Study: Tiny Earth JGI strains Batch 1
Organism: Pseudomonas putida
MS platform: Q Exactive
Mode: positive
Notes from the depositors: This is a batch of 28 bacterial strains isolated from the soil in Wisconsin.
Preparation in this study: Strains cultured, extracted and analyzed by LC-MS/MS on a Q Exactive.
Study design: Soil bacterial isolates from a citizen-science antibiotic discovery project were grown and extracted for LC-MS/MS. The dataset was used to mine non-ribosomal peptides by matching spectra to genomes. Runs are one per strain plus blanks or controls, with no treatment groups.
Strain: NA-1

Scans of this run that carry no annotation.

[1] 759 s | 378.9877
# 25-100%
378.9874 298.9943 295.9503 290.0128 277.9398 249.9626 247.0171
# 5-25%
303.9973 301.0099 293.0052 290.9892 289.0099 285.9864 274.9942 272.9784 267.9730 70.0660 58.0661
# 0-5%
335.1293 334.9929 332.9815 308.0229 301.9394 299.8282 291.9961 271.9715 207.0223 94.0658

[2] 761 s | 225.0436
# 25-100%
207.0559
# 5-25%
225.0440 179.0610
# 0-5%
197.0716

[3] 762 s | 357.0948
# 25-100%
357.0947 211.1311 172.0433 146.0275
# 5-25%
222.0587 206.0312 187.0583 169.0476 152.0710 128.0534
# 0-5%
327.0838 237.1169 204.0486 191.0405 188.0714 178.0869 167.0172 162.0412 148.0762 144.0483 100.0221 70.0660

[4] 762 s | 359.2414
# 25-100%
359.2411
# 5-25%
217.1338 172.0432 148.0231 146.0276
# 0-5%
348.2313 284.0063 223.0578 213.1369 206.0308 171.9401 96.0616 90.8769 86.0972 79.9555 70.0661

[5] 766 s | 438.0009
# 25-100%
333.9898 289.0099
# 5-25%
307.0203 300.0024 293.0051
# 0-5%
395.9905 377.9794 351.9999 332.9823 301.0097 294.9427 276.9322 274.9947 273.9866 247.0171 232.9597 146.0604 70.0661

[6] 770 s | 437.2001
# 25-100%
277.1635 276.1599
# 5-25%
437.2002 289.0098 70.0660
# 0-5%
419.1906 333.9901 332.9968 330.6824 275.1487 192.0613 191.0580 175.0637 144.9851 138.1774 122.9892 105.0758 87.8735 77.1038 54.0816

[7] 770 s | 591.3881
# 25-100%
250.1558 229.1553 70.0660
# 5-25%
222.1607
# 0-5%
530.9545 430.7018 379.2467 363.2401 272.9336 241.1560 232.0355 223.1449 195.1496 84.0816 75.9745 57.0889

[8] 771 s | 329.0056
# 25-100%
130.0491 98.9849
# 5-25%
192.0286 174.9928 174.0392 173.0471 172.0434 148.0232 146.0275 128.0535 102.0178 70.0661
# 0-5%
210.0227 194.0349 193.0318 192.0385 191.0359 190.0325 182.0442 176.9897 176.0381 174.0479 166.0327 131.0523 129.0567 95.0738 94.0660 82.0659

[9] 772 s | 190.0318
# 25-100%
190.0326 120.0448 98.9761 70.9959
# 5-25%
175.9860 175.8379 163.0217 116.9725 95.9540

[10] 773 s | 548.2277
# 25-100%
374.1621
# 5-25%
402.1574 307.0833 306.0993 279.0884 261.0775
# 0-5%
356.1511 289.0738 257.1030 207.0520 147.0770 130.0505 70.0661

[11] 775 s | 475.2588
# 25-100%
362.1180 305.1279 287.1172 273.1063 245.1067 227.0961 203.0960 116.9864 98.9760
# 5-25%
387.1519 373.2267 358.1222 330.1278 313.2055 305.0962 269.1068 263.1176 221.1063 217.0441 209.0852 190.0327 185.0854 134.9969 70.0660 56.9658
# 0-5%
415.2387 259.0902 177.0079

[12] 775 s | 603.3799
# 25-100%
305.1282 287.1169 245.1068 227.0957 203.0962 98.9761 70.0660
# 5-25%
433.2481 387.1519 313.2052 279.1129 269.1068 266.7039 263.1176 244.1300 207.1256 185.0853 138.0946 134.9968 116.9864 109.0680
# 0-5%
591.7467 543.1720 523.0773 196.8448 134.0534 65.9268 63.0771

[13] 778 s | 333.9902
# 25-100%
333.9901 289.0099
# 5-25%
307.0209 301.0101 294.9425 276.9322 70.0661
# 0-5%
319.9888 306.0957 300.0023 293.0047 286.9936 247.0169 234.0057 232.9599 174.9753 146.0603 98.9760 91.0550

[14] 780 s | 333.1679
# 25-100%
333.1681 98.9760
# 5-25%
319.1441 305.0925 301.1325 259.1227 241.2724 198.1860 134.9970 134.0274 116.9865 92.0583 91.0549 70.0660 58.0661 56.0504
# 0-5%
318.9932 315.0902 256.1914 240.2689 233.0114 220.1343 177.0077 155.9093 100.0222 81.1132 69.0709

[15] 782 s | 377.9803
# 25-100%
289.0099
# 5-25%
333.9899 307.0205 300.0025 70.0661
# 0-5%
360.1796 332.9817 301.0103 293.0038 250.9694 249.9628 247.0175 184.2218 146.0604 108.1412 100.0223 98.8968 82.0928 73.0932 61.9365

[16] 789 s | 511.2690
# 25-100%
301.1303 273.1354 70.0660
# 5-25%
206.0567 183.1499
# 0-5%
432.1854 398.1827 395.2801 217.0732 139.0479 133.8423 105.0773 103.1364 89.0911

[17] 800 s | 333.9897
# 25-100%
289.0100
# 5-25%
333.9897 307.0206 300.0022 247.0174 146.0603 70.0660
# 0-5%
319.9884 301.0105 294.9434 293.0057 282.9427 281.9931 276.9321 249.9631 234.0063 232.0091 174.9756 166.9317 139.0994 97.1208 65.0570

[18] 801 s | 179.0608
# 25-100%
133.0351 132.9587 119.0196
# 5-25%
164.9848 151.0457 150.9692 146.9745 137.0301 133.0652 122.9746 115.0248 105.0704 104.9640 101.0091
# 0-5%
179.0640 161.1331 161.0968 151.0759 147.0506 146.9191 136.0634 133.1019 109.1016 109.0655 107.9517 98.9762 95.0866 57.0343

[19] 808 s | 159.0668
# 25-100%
159.0684 116.9865 98.9761
# 5-25%
134.9970 56.9657
# 0-5%
153.0078 130.0657 117.0705

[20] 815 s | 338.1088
# 25-100%
142.0479
# 5-25%
338.1091 237.1467
# 0-5%
294.1610 285.1605 219.1359 124.0372 96.0427 70.0660

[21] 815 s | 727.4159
# 25-100%
289.1307 261.1354 229.1552 70.0660
# 5-25%
386.1829 194.0565 183.1499
# 0-5%
433.1289 415.2752 358.3795 284.2207 186.0443 120.1215 89.0360

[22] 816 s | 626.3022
# 25-100%
626.3041 370.1589 273.1063
# 5-25%
529.2515 460.1502 449.4067 398.1545 291.8815 190.0327 128.9979 125.1634 103.9461 70.0660

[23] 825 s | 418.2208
# 25-100%
120.0894 119.0861
# 5-25%
276.1600 274.1442 191.0584 121.0928
# 0-5%
246.1493 175.0633 174.0555 145.0501 134.0686 133.0651 122.0960 92.0582 91.0550

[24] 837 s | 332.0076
# 25-100%
317.9919 232.0089 213.9983
# 5-25%
317.9730 274.0016 255.9913 240.2693 217.9930 199.9829 91.0550 58.0661
# 0-5%
314.2121 306.1963 273.9862 270.2795 261.9820 237.9801 116.0963 111.9525 57.0709

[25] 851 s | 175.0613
# 25-100%
175.0634 158.0605
# 5-25%
130.0656 119.0196
# 0-5%
161.0302 150.9695 147.0685 146.0606 137.0298 133.0350 101.0090 98.9761

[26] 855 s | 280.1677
# 25-100%
280.1681 101.0255 100.0222
# 5-25%
181.0517
# 0-5%
220.0627 206.9294 180.0483 154.1946 109.9709 73.9960 73.0149 69.0379 66.9018 50.9096

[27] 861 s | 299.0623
# 25-100%
299.0623 285.0284
# 5-25%
283.0310 281.0513 91.0581
# 0-5%
293.9587 175.0873 96.9427 96.0862 73.0478

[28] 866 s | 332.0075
# 25-100%
317.9916 232.0090 213.9984
# 5-25%
317.9729 274.0014 255.9915 240.2690 217.9932 91.0550 58.0661
# 0-5%
314.2127 273.9827 258.0256 246.9915 237.9805 230.0153 199.9828 105.0705

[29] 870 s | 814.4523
# 25-100%
285.1599 229.1553 70.0660
# 5-25%
743.0736 586.2958 530.2982 418.2507 302.1514 155.0818
# 0-5%
448.0631 413.0934 155.8096 106.1398 61.0182

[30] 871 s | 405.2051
# 25-100%
231.0787 197.0718 175.0161
# 5-25%
405.2057 287.1410 83.0499 57.0708
# 0-5%
349.1425 322.2805 277.1417 276.1939 244.9278 182.0063 145.8717 114.8643 101.0606 96.8892 89.0428 78.9270 71.0501

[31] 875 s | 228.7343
# 25-100%
181.0977 70.0660
# 0-5%
165.8043 146.0621 125.0715 86.9318 79.9488 57.0331 56.9731 56.0716

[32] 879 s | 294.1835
# 25-100%
294.1834 276.1728 261.1493
# 0-5%
279.1602 261.1273 248.1781 245.1178 233.1545 233.1181 220.1109 219.1389 219.1022 205.0867 57.0708

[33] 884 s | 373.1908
# 25-100%
359.1750 235.0858 217.0755 199.0647 175.0647 56.9657
# 5-25%
373.1869 341.1638 317.1643 299.1534 259.0861 253.0966 241.0755 193.0756 181.0539 157.0539 116.9865 98.9761
# 0-5%
355.2072 323.1532 281.1430 257.1428 253.0479 245.0498 91.0581 73.0474 70.0661 67.8998

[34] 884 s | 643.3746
# 25-100%
359.1748 341.1639 235.0861 217.0753 199.0645
# 5-25%
643.3764 559.2047 522.8246 507.6727 501.2742 497.2348 464.2652 436.7212 377.1851 375.7084 358.1644 348.8352 299.1538 283.3502 277.0961 259.0858 175.0649 128.0046
# 0-5%
505.5853 432.3294 431.0115 105.8751 101.9303

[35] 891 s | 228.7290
# 25-100%
181.0978 70.0661
# 5-25%
95.0862
# 0-5%
221.2103 193.0515 81.0706 69.0708 64.0408

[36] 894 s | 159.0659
# 25-100%
159.0684 116.9865 98.9761
# 5-25%
134.9970 56.9657
# 0-5%
153.0076

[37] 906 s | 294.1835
# 25-100%
294.1835 276.1728 261.1494
# 5-25%
205.0866
# 0-5%
279.1599 248.1784 238.1201 233.1184 220.1094 219.1021 177.0918 57.0709

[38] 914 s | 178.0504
# 25-100%
178.0506
# 5-25%
149.9722 132.0450 131.9619 88.0224
# 0-5%
145.0661 80.1128 70.0917

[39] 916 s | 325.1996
# 25-100%
325.1995 190.0327 172.0432 146.0275 128.0535
# 5-25%
211.1314 206.0308 70.0660
# 0-5%
292.7778 264.0827 210.9451 192.0492 190.0680 180.0481 144.0483 137.0060 120.0455 115.0868 100.0222 97.0112 95.0736 94.0658 73.0114 68.0773 65.8879

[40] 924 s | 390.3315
# 25-100%
116.0906 115.0872 70.0661
# 5-25%
390.3311 372.3206 354.3104 117.0916 71.0694
# 0-5%
384.6925 355.1767 222.2757 195.9283 188.8561 140.9164 124.9260 118.0943 117.0745 89.8901 85.0558 71.0633 68.9851 59.9689 50.9110

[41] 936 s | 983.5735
# 25-100%
525.2858 499.2892
# 5-25%
507.2742 365.1757 353.2313 329.1577 183.0998
# 0-5%
890.8251 884.0491 769.8222 626.5712 524.2901 500.2941 440.7199 357.1898 355.1535 337.1433 275.0849 211.1310 187.0584 169.0476 136.1264

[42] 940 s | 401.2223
# 25-100%
387.2060 369.1960 263.1171 245.1066 235.0858 227.0963 217.0753 199.0645 175.0648 56.9657
# 5-25%
398.4756 345.1961 327.1846 309.1721 287.1168 269.1070 253.0969 203.0960 193.0755 185.0858 157.0543 98.9761
# 0-5%
338.8555 319.9518 259.1204 217.8829 137.9896 111.9451

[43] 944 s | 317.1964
# 25-100%
317.1971 235.1187
# 5-25%
299.1861 251.1135 217.1080 185.0302 171.0145 169.0352 167.0195 153.0402 151.0245
# 0-5%
303.1808 299.2125 237.0979 233.1030 221.1027 160.0716 155.0194 153.0039 135.0295

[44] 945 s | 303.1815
# 25-100%
303.1814 237.0981 171.0146 153.0040
# 5-25%
285.1707 237.1343 221.1031 219.0875 185.0303 169.0352 155.0197 137.0087
# 0-5%
238.1003 189.0241 172.0138 167.0198 154.0035 153.0401 151.0246 121.0139

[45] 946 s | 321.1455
# 25-100%
321.1453 304.1827 185.0303
# 5-25%
303.2171 237.1340 171.0142 169.0350
# 0-5%
253.1297 245.7876 237.0975 236.8982 235.1182 151.0245 135.8270 100.0938 54.0147

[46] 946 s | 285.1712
# 25-100%
237.0980 171.0146 153.0041
# 5-25%
285.1727 221.1034 219.0864 155.0194 137.0090
# 0-5%
251.2232 197.9406 195.9049 184.1307 119.8449 109.1017 109.0971 108.0980 104.0757 95.0864 89.9326 86.9646 65.0632 55.9514

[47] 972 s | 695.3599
# 25-100%
695.3622 525.2302
# 5-25%
526.4881 374.0771 317.8028 297.2497 252.7679 251.0516 177.0139 134.0174 129.9083 104.9932 62.0583
# 0-5%
53.0211

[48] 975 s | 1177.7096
# 25-100%
673.3787 527.3202 381.2623
# 5-25%
503.2472 357.1890 315.1058 211.1312
# 0-5%
1038.0745 906.9653 867.4643 820.8237 620.9897 480.7534 421.4900 333.1156 217.0516 169.0477

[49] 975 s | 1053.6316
# 25-100%
379.1713
# 5-25%
549.3029 233.1130 104.9930
# 0-5%
215.1029 149.0190

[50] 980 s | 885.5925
# 25-100%
527.3207 381.2617
# 5-25%
357.1893 211.1311
# 0-5%
819.0983 704.2136 373.8190 340.8248 213.0267 187.0581 167.9767 156.9841 126.8882 66.0712

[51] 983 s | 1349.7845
# 25-100%
699.3944 673.3784
# 5-25%
696.2484 407.2780 381.2619 315.1058
# 0-5%
1120.4387 845.0932 671.3343 527.3179 466.9801 450.7079 447.5318 436.0150 299.3119 270.3133 118.9553
